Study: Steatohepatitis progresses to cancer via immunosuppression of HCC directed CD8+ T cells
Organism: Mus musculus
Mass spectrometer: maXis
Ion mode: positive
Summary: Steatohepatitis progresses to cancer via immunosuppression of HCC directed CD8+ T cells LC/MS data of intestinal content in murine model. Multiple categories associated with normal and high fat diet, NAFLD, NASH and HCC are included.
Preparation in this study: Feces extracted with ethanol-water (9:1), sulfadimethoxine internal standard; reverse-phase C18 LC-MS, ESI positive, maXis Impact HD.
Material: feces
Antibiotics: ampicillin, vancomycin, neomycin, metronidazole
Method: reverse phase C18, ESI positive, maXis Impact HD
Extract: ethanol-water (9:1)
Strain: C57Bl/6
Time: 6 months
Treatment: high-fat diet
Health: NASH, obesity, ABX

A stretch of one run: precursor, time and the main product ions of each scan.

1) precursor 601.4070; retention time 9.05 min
peak	MZ	INTENSITY
1	81.070	18
2	119.088	24
3	135.119	45
4	137.132	25
5	149.129	28
6	187.149	36
7	257.229	20
8	259.240	18
9	299.135	35
10	374.265	29
11	374.750	29
12	382.202	26
13	407.364	38
14	408.369	25
15	426.274	22
16	426.392	20
17	541.343	21
18	583.391	19
19	598.323	23
20	598.417	23
21	599.396	47
22	601.404	100

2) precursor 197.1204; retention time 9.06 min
peak	MZ	INTENSITY
1	81.069	22
2	86.973	6
3	95.084	6
4	96.089	6
5	109.103	16
6	127.110	4
7	131.003	65
8	135.122	6
9	137.139	10
10	139.111	9
11	147.109	6
12	149.013	89
13	154.131	7
14	161.139	9
15	163.149	8
16	167.022	100
17	191.046	5
18	197.121	28

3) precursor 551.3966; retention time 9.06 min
peak	MZ	INTENSITY
1	197.120	6
2	206.126	7
3	243.145	11
4	319.193	4
5	337.202	15
6	374.259	100
7	374.760	36
8	375.263	6
9	376.255	5
10	551.401	7

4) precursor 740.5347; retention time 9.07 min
peak	MZ	INTENSITY
1	209.120	18
2	263.238	9
3	335.168	26
4	337.210	12
5	374.260	44
6	374.765	9
7	382.245	21
8	382.748	12
9	383.248	37
10	383.744	19
11	384.240	21
12	384.742	16
13	385.251	10
14	386.259	100
15	386.760	38
16	387.262	13
17	409.205	9
18	551.403	10
19	551.901	9
20	563.398	61
21	563.895	28
22	564.408	12

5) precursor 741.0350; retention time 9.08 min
peak	MZ	INTENSITY
1	209.120	14
2	263.236	30
3	337.203	24
4	337.265	10
5	374.260	47
6	374.761	27
7	382.247	8
8	382.750	18
9	383.243	60
10	383.747	41
11	384.242	39
12	384.745	13
13	386.258	100
14	386.759	56
15	387.257	14
16	411.202	9
17	551.399	11
18	560.375	11
19	560.894	11
20	563.398	65
21	563.897	49
22	564.401	22

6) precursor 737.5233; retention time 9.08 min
peak	MZ	INTENSITY
1	209.121	20
2	245.227	18
3	263.238	32
4	335.166	49
5	337.279	17
6	374.259	31
7	374.761	16
8	379.272	16
9	382.246	58
10	383.248	63
11	383.750	38
12	384.246	28
13	386.259	100
14	386.757	41
15	387.260	22
16	409.205	33
17	551.901	16
18	559.389	27
19	560.384	21
20	563.397	51
21	563.895	29
22	564.401	17

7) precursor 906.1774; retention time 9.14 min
peak	MZ	INTENSITY
1	131.002	6
2	197.120	13
3	206.127	6
4	263.239	4
5	319.194	6
6	337.204	22
7	374.259	100
8	374.761	56
9	375.260	17
10	375.766	5
11	551.397	63
12	551.899	52
13	552.402	24

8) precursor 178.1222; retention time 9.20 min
peak	MZ	INTENSITY
1	119.051	21
2	149.132	4
3	178.121	100

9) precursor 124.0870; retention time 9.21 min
peak	MZ	INTENSITY
1	123.056	6
2	123.095	17
3	123.121	7
4	124.040	33
5	124.086	100

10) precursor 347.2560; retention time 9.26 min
peak	MZ	INTENSITY
1	81.037	10
2	91.946	4
3	105.994	5
4	109.104	18
5	133.100	6
6	149.134	12
7	159.031	6
8	170.086	7
9	190.979	7
10	197.228	9
11	251.166	7
12	252.017	9
13	265.155	4
14	279.130	8
15	279.229	4
16	304.814	8
17	324.267	8
18	345.242	19
19	345.279	6
20	347.258	100

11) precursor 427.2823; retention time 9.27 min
peak	MZ	INTENSITY
1	123.118	6
2	129.062	7
3	149.011	6
4	164.151	6
5	176.156	8
6	186.109	6
7	195.110	6
8	202.121	6
9	206.118	19
10	210.032	6
11	248.140	31
12	263.236	6
13	323.146	6
14	338.209	9
15	374.263	22
16	374.760	20
17	375.256	7
18	389.320	6
19	411.287	7
20	425.264	8
21	425.314	8
22	427.279	100

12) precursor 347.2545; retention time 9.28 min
peak	MZ	INTENSITY
1	105.069	6
2	124.119	11
3	133.102	6
4	191.117	10
5	201.094	10
6	201.160	9
7	212.137	6
8	250.116	7
9	260.171	9
10	289.721	5
11	290.144	6
12	311.252	5
13	345.233	21
14	347.253	100

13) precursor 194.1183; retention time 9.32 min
peak	MZ	INTENSITY
1	81.073	13
2	97.079	10
3	135.046	42
4	170.169	5
5	178.983	9
6	194.121	100

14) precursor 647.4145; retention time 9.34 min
peak	MZ	INTENSITY
1	165.088	15
2	237.073	8
3	263.243	11
4	295.107	9
5	334.248	8
6	337.212	14
7	345.240	7
8	347.256	12
9	424.119	10
10	429.270	9
11	471.378	48
12	472.376	16
13	480.352	9
14	487.332	8
15	511.376	10
16	546.275	9
17	594.348	8
18	631.375	9
19	644.435	16
20	645.430	18
21	645.461	23
22	647.411	100

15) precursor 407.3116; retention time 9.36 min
peak	MZ	INTENSITY
1	83.089	5
2	121.099	5
3	131.087	4
4	133.085	5
5	133.098	5
6	146.102	10
7	150.023	7
8	161.136	8
9	199.150	4
10	217.064	4
11	227.073	4
12	241.152	6
13	257.000	5
14	264.142	6
15	291.162	5
16	337.192	6
17	353.182	6
18	385.936	7
19	387.300	5
20	393.195	5
21	405.259	26
22	407.314	100

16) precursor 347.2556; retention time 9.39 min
peak	MZ	INTENSITY
1	99.023	3
2	109.103	2
3	131.003	2
4	208.136	2
5	217.147	2
6	217.172	2
7	231.141	2
8	243.827	3
9	282.189	3
10	283.244	2
11	284.130	2
12	324.769	2
13	327.256	12
14	331.210	4
15	331.306	2
16	333.211	2
17	336.266	6
18	336.750	2
19	341.233	2
20	345.175	2
21	345.242	3
22	347.254	100

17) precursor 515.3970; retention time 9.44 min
peak	MZ	INTENSITY
1	95.085	8
2	112.028	21
3	161.145	4
4	179.145	4
5	223.056	7
6	224.055	5
7	231.143	30
8	249.185	5
9	310.234	5
10	313.205	9
11	331.217	12
12	350.258	100
13	350.761	28
14	351.272	15
15	352.261	6
16	355.269	5
17	387.239	10
18	471.336	5
19	481.283	6
20	512.345	7
21	513.315	17
22	513.357	37

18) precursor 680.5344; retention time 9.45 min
peak	MZ	INTENSITY
1	223.049	7
2	231.142	11
3	313.202	5
4	331.212	6
5	347.258	6
6	350.257	34
7	350.762	20
8	351.264	5
9	352.264	5
10	353.266	100
11	354.273	11
12	515.395	32
13	515.898	15
14	537.485	6
15	677.424	5
16	677.484	6

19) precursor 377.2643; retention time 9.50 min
peak	MZ	INTENSITY
1	98.984	17
2	111.116	6
3	135.118	10
4	137.000	7
5	137.133	5
6	145.014	4
7	155.010	65
8	191.113	5
9	211.071	5
10	215.146	5
11	223.128	6
12	227.142	5
13	239.185	7
14	261.181	6
15	301.217	5
16	311.192	24
17	326.678	5
18	329.204	23
19	354.728	6
20	360.214	5
21	375.268	16
22	377.268	100

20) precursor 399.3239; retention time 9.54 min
peak	MZ	INTENSITY
1	82.075	6
2	91.056	10
3	127.119	5
4	161.096	8
5	175.114	10
6	175.145	5
7	187.156	7
8	191.179	5
9	199.115	7
10	211.094	5
11	215.190	8
12	217.123	6
13	236.146	10
14	243.124	6
15	245.156	6
16	267.212	6
17	309.171	6
18	331.217	5
19	350.757	10
20	359.742	6
21	383.210	7
22	399.322	100

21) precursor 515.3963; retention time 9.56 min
peak	MZ	INTENSITY
1	149.011	4
2	223.049	11
3	231.144	22
4	331.216	19
5	350.258	100
6	350.762	34
7	352.260	5
8	387.239	9
9	388.244	5
10	405.250	6
11	513.356	19
12	515.395	25

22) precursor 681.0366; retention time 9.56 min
peak	MZ	INTENSITY
1	223.047	5
2	231.144	9
3	295.196	4
4	313.204	5
5	331.218	9
6	350.259	47
7	350.762	18
8	351.260	4
9	353.267	100
10	354.269	16
11	515.399	37
12	515.898	23
13	516.397	9

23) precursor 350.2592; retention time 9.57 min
peak	MZ	INTENSITY
1	95.090	7
2	107.091	5
3	112.028	16
4	120.095	5
5	121.034	8
6	130.998	5
7	149.012	9
8	160.976	4
9	177.059	5
10	201.026	5
11	223.050	27
12	231.141	14
13	265.225	4
14	270.188	4
15	295.194	6
16	313.207	19
17	313.281	11
18	314.279	6
19	331.216	69
20	332.219	20
21	348.261	22
22	350.258	100

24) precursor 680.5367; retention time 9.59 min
peak	MZ	INTENSITY
1	231.145	8
2	347.256	5
3	350.259	30
4	350.760	17
5	351.265	5
6	353.266	100
7	354.269	16
8	515.399	31
9	515.900	17
10	516.397	4
11	537.486	4

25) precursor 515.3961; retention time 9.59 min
peak	MZ	INTENSITY
1	112.030	4
2	126.023	6
3	149.010	7
4	223.049	7
5	231.141	14
6	313.206	17
7	331.217	13
8	349.236	7
9	350.259	100
10	350.762	26
11	351.264	5
12	359.263	5
13	387.243	9
14	513.343	44
15	515.402	21

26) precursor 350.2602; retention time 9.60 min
peak	MZ	INTENSITY
1	93.068	9
2	110.990	10
3	112.028	21
4	133.104	10
5	145.102	9
6	149.008	11
7	159.115	9
8	165.006	11
9	221.147	18
10	231.143	10
11	239.242	14
12	240.148	10
13	264.277	9
14	313.203	25
15	327.240	10
16	329.202	11
17	331.215	67
18	331.252	10
19	332.220	16
20	339.253	10
21	348.258	26
22	350.257	100

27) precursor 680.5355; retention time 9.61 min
peak	MZ	INTENSITY
1	223.062	4
2	347.254	9
3	350.258	23
4	350.763	12
5	353.266	100
6	354.275	14
7	515.392	18
8	515.895	8
9	516.405	6
10	537.486	14
11	677.437	12
12	677.499	14
13	678.472	5

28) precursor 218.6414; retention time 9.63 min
peak	MZ	INTENSITY
1	79.052	8
2	81.073	9
3	83.084	10
4	95.086	7
5	111.121	7
6	117.072	9
7	118.998	7
8	122.072	8
9	123.116	8
10	131.003	65
11	137.128	15
12	149.014	56
13	149.136	11
14	150.012	9
15	167.023	55
16	178.128	8
17	183.134	7
18	185.100	7
19	192.144	23
20	207.134	100
21	209.826	9
22	216.140	25

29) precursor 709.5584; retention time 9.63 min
peak	MZ	INTENSITY
1	231.145	5
2	244.150	5
3	353.266	100
4	354.270	26
5	363.266	27
6	363.770	11
7	364.265	5
8	376.274	9
9	379.281	95
10	380.280	19
11	528.408	14
12	528.905	5
13	541.409	9
14	541.909	6

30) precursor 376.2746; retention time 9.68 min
peak	MZ	INTENSITY
1	83.085	5
2	95.087	3
3	97.099	3
4	112.028	20
5	121.033	5
6	121.103	6
7	131.001	4
8	135.118	6
9	149.012	8
10	155.009	4
11	167.022	4
12	223.050	16
13	244.152	18
14	265.252	10
15	266.257	3
16	321.211	7
17	339.221	19
18	339.292	7
19	340.224	8
20	357.232	6
21	357.297	4
22	376.273	100

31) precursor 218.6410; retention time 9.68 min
peak	MZ	INTENSITY
1	81.063	8
2	83.084	15
3	85.100	7
4	88.950	8
5	93.071	15
6	97.103	9
7	109.100	9
8	111.043	11
9	131.001	40
10	135.116	8
11	148.978	9
12	149.014	83
13	167.023	30
14	171.004	7
15	185.033	10
16	198.126	8
17	202.092	9
18	207.132	100
19	207.161	11
20	216.119	9
21	216.141	11
22	217.098	10

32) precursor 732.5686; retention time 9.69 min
peak	MZ	INTENSITY
1	112.028	8
2	223.050	7
3	244.152	19
4	339.221	10
5	357.233	4
6	376.274	76
7	376.776	36
8	377.278	10
9	379.282	100
10	380.286	19
11	554.421	54
12	554.923	38
13	555.425	11

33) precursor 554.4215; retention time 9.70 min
peak	MZ	INTENSITY
1	112.029	11
2	223.051	11
3	244.153	13
4	339.220	12
5	357.233	5
6	376.274	100
7	376.776	37
8	377.274	7
9	554.422	13

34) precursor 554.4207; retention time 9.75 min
peak	MZ	INTENSITY
1	112.028	10
2	121.034	6
3	149.013	6
4	223.050	6
5	244.150	19
6	321.210	6
7	339.220	18
8	340.224	6
9	357.237	7
10	376.274	100
11	376.776	35
12	377.275	11
13	554.416	15

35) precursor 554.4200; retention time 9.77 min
peak	MZ	INTENSITY
1	112.030	4
2	131.002	5
3	223.049	7
4	244.151	26
5	321.209	6
6	339.222	24
7	340.225	5
8	357.232	7
9	376.274	100
10	376.776	34
11	377.278	10
12	554.421	16

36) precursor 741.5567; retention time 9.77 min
peak	MZ	INTENSITY
1	231.016	15
2	253.140	13
3	265.253	37
4	339.290	23
5	355.192	29
6	379.282	21
7	380.288	60
8	381.290	43
9	382.291	22
10	384.264	48
11	385.261	100
12	385.764	72
13	386.259	42
14	386.766	14
15	387.255	14
16	411.218	22
17	413.217	32
18	415.215	20
19	562.409	14
20	563.411	38
21	563.912	21
22	564.405	17

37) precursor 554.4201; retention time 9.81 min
peak	MZ	INTENSITY
1	244.153	16
2	321.211	4
3	339.220	25
4	340.225	5
5	357.232	9
6	376.273	100
7	376.776	42
8	377.278	9
9	413.257	4
10	554.421	20

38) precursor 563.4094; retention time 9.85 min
peak	MZ	INTENSITY
1	83.087	11
2	135.119	22
3	259.049	12
4	265.254	31
5	339.286	19
6	354.194	25
7	355.193	27
8	357.294	16
9	384.256	31
10	385.261	100
11	385.352	13
12	385.766	84
13	386.251	28
14	387.245	15
15	387.761	16
16	411.217	28
17	413.222	33
18	415.210	12
19	511.418	11
20	560.395	42
21	561.359	25
22	561.405	18

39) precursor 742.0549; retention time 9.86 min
peak	MZ	INTENSITY
1	231.019	13
2	265.253	43
3	339.289	32
4	340.293	14
5	354.195	15
6	355.196	37
7	380.287	27
8	381.279	28
9	382.290	20
10	384.261	29
11	384.758	14
12	385.262	100
13	385.763	50
14	386.255	26
15	411.217	26
16	413.222	44
17	562.404	23
18	562.910	16
19	563.405	64
20	563.905	33
21	564.409	39
22	564.910	15

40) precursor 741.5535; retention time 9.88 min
peak	MZ	INTENSITY
1	135.120	17
2	245.033	20
3	265.254	72
4	339.293	44
5	355.196	41
6	356.196	20
7	379.282	43
8	380.282	52
9	381.289	29
10	382.290	32
11	384.260	62
12	384.761	19
13	385.259	100
14	385.762	49
15	386.257	46
16	411.228	24
17	413.219	55
18	562.410	62
19	562.913	22
20	563.406	92
21	563.912	43
22	564.410	40

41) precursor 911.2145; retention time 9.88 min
peak	MZ	INTENSITY
1	244.152	10
2	321.210	5
3	339.220	16
4	340.221	7
5	357.233	7
6	376.275	100
7	376.776	59
8	377.278	12
9	554.419	83
10	554.923	65
11	555.423	21
12	555.928	8

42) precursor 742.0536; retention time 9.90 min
peak	MZ	INTENSITY
1	265.253	42
2	339.290	32
3	355.191	30
4	357.299	18
5	380.286	33
6	381.288	27
7	384.260	24
8	384.761	19
9	385.261	100
10	385.767	28
11	386.256	59
12	411.218	23
13	413.222	35
14	414.223	18
15	415.216	31
16	562.412	35
17	562.904	21
18	563.404	87
19	563.908	51
20	564.408	31
21	564.907	19
22	565.401	17

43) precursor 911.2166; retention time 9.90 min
peak	MZ	INTENSITY
1	244.153	9
2	321.213	5
3	339.220	16
4	376.273	100
5	376.775	46
6	377.276	15
7	378.269	5
8	554.422	63
9	554.920	53
10	555.421	20
11	555.929	6

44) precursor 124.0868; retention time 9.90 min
peak	MZ	INTENSITY
1	83.059	11
2	124.089	100

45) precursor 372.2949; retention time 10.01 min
peak	MZ	INTENSITY
1	109.104	9
2	121.103	7
3	123.089	7
4	125.133	9
5	129.052	8
6	147.111	8
7	169.160	7
8	187.152	10
9	247.232	9
10	255.212	7
11	259.122	8
12	287.194	6
13	311.292	7
14	327.295	7
15	338.154	7
16	339.232	11
17	357.229	19
18	357.309	10
19	358.237	8
20	368.190	7
21	370.269	12
22	372.290	100

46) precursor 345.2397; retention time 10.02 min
peak	MZ	INTENSITY
1	111.073	7
2	149.094	5
3	179.179	7
4	184.074	10
5	223.167	4
6	225.078	7
7	240.224	7
8	253.262	7
9	268.191	8
10	312.077	5
11	321.210	4
12	345.239	100

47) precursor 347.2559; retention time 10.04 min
peak	MZ	INTENSITY
1	161.083	4
2	177.129	3
3	182.008	4
4	254.968	5
5	291.035	4
6	328.290	3
7	337.226	4
8	345.191	3
9	345.239	61
10	347.258	100

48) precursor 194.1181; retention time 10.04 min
peak	MZ	INTENSITY
1	135.039	18
2	136.049	19
3	176.080	7
4	194.120	100

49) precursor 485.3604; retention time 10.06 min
peak	MZ	INTENSITY
1	89.043	2
2	98.107	2
3	133.096	2
4	169.117	2
5	193.204	2
6	210.963	2
7	219.102	2
8	224.122	2
9	225.760	2
10	229.148	2
11	268.198	2
12	314.275	2
13	331.201	2
14	384.245	2
15	401.303	2
16	431.275	2
17	473.366	2
18	482.381	2
19	483.311	2
20	483.371	18
21	483.413	4
22	485.361	100

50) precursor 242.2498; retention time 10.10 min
peak	MZ	INTENSITY
1	83.074	9
2	83.086	10
3	84.082	8
4	95.085	9
5	97.099	7
6	189.106	8
7	202.109	5
8	209.133	4
9	216.100	10
10	242.247	100

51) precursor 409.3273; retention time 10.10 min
peak	MZ	INTENSITY
1	81.069	9
2	97.100	8
3	99.083	10
4	149.007	7
5	185.059	6
6	209.048	5
7	215.177	9
8	253.148	7
9	257.219	5
10	271.121	5
11	287.052	5
12	292.165	5
13	341.248	6
14	351.240	10
15	355.768	11
16	356.281	14
17	367.115	7
18	373.219	6
19	374.261	5
20	390.268	5
21	407.314	15
22	409.328	100

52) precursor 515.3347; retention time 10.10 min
peak	MZ	INTENSITY
1	126.026	4
2	178.137	6
3	185.045	4
4	198.134	5
5	204.145	5
6	223.049	5
7	234.086	26
8	245.168	5
9	278.143	5
10	335.188	6
11	356.277	20
12	356.740	4
13	356.777	12
14	361.286	5
15	379.305	4
16	421.342	5
17	462.267	5
18	482.365	5
19	512.345	14
20	513.230	6
21	513.318	86
22	515.332	100

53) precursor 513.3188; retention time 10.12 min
peak	MZ	INTENSITY
1	86.095	5
2	126.025	5
3	147.109	5
4	173.117	5
5	185.138	6
6	233.157	7
7	234.090	8
8	234.122	8
9	235.102	6
10	252.205	4
11	356.278	18
12	356.778	8
13	372.236	5
14	461.270	5
15	474.993	5
16	475.321	5
17	480.276	5
18	489.937	5
19	492.841	5
20	495.392	6
21	511.339	29
22	513.316	100

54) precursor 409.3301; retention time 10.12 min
peak	MZ	INTENSITY
1	109.102	12
2	137.094	12
3	145.967	12
4	147.100	11
5	180.056	15
6	190.018	13
7	216.998	13
8	224.155	23
9	225.224	12
10	237.033	11
11	238.161	13
12	249.148	14
13	265.262	20
14	267.137	12
15	286.039	11
16	317.242	13
17	339.283	12
18	355.261	11
19	388.773	11
20	407.197	18
21	407.261	11
22	409.329	100

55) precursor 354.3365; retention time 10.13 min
peak	MZ	INTENSITY
1	83.085	18
2	93.067	14
3	95.089	20
4	107.087	8
5	135.115	8
6	151.149	12
7	184.071	12
8	203.097	11
9	212.206	8
10	239.072	10
11	247.242	16
12	265.253	18
13	293.282	11
14	293.810	8
15	317.236	12
16	322.230	10
17	332.207	8
18	336.261	13
19	339.285	15
20	351.174	8
21	352.245	8
22	354.335	100

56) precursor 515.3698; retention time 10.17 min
peak	MZ	INTENSITY
1	111.040	6
2	125.049	6
3	126.023	5
4	191.104	6
5	234.086	16
6	235.094	5
7	266.292	5
8	279.197	7
9	302.782	6
10	348.361	5
11	356.273	7
12	446.424	6
13	454.371	5
14	462.834	5
15	480.282	10
16	496.326	5
17	497.326	5
18	497.352	6
19	499.377	5
20	512.344	11
21	513.334	41
22	515.369	100

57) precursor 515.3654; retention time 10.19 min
peak	MZ	INTENSITY
1	119.085	8
2	122.888	4
3	123.047	4
4	123.081	5
5	170.093	5
6	186.090	5
7	192.107	6
8	208.065	8
9	290.185	13
10	325.172	5
11	358.766	5
12	383.197	7
13	401.129	6
14	462.301	4
15	497.358	7
16	498.296	4
17	501.399	9
18	512.327	8
19	513.276	5
20	513.350	83
21	513.406	7
22	515.366	100

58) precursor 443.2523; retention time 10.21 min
peak	MZ	INTENSITY
1	75.040	6
2	95.084	6
3	118.084	6
4	121.103	4
5	133.087	4
6	146.036	5
7	147.107	5
8	165.086	4
9	176.994	21
10	189.173	8
11	195.102	5
12	203.098	7
13	236.041	5
14	265.041	5
15	284.285	6
16	318.243	4
17	372.183	4
18	388.249	5
19	395.965	4
20	441.253	6
21	441.298	26
22	443.253	100

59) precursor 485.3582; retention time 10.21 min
peak	MZ	INTENSITY
1	97.099	12
2	173.137	13
3	183.181	9
4	217.123	9
5	231.105	13
6	232.071	10
7	266.261	10
8	275.166	9
9	335.765	11
10	340.174	10
11	355.289	12
12	358.309	10
13	426.351	12
14	429.455	12
15	447.110	10
16	453.975	10
17	464.275	9
18	482.314	9
19	482.368	16
20	483.339	26
21	483.383	27
22	485.360	100

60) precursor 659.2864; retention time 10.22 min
peak	MZ	INTENSITY
1	163.152	3
2	235.136	7
3	261.145	6
4	299.230	3
5	339.290	6
6	340.295	5
7	345.208	4
8	363.226	4
9	368.246	4
10	404.128	3
11	477.388	4
12	559.469	3
13	564.469	3
14	593.366	3
15	639.316	4
16	639.446	5
17	655.477	8
18	656.409	7
19	656.469	13
20	657.468	22
21	657.534	3
22	659.288	100
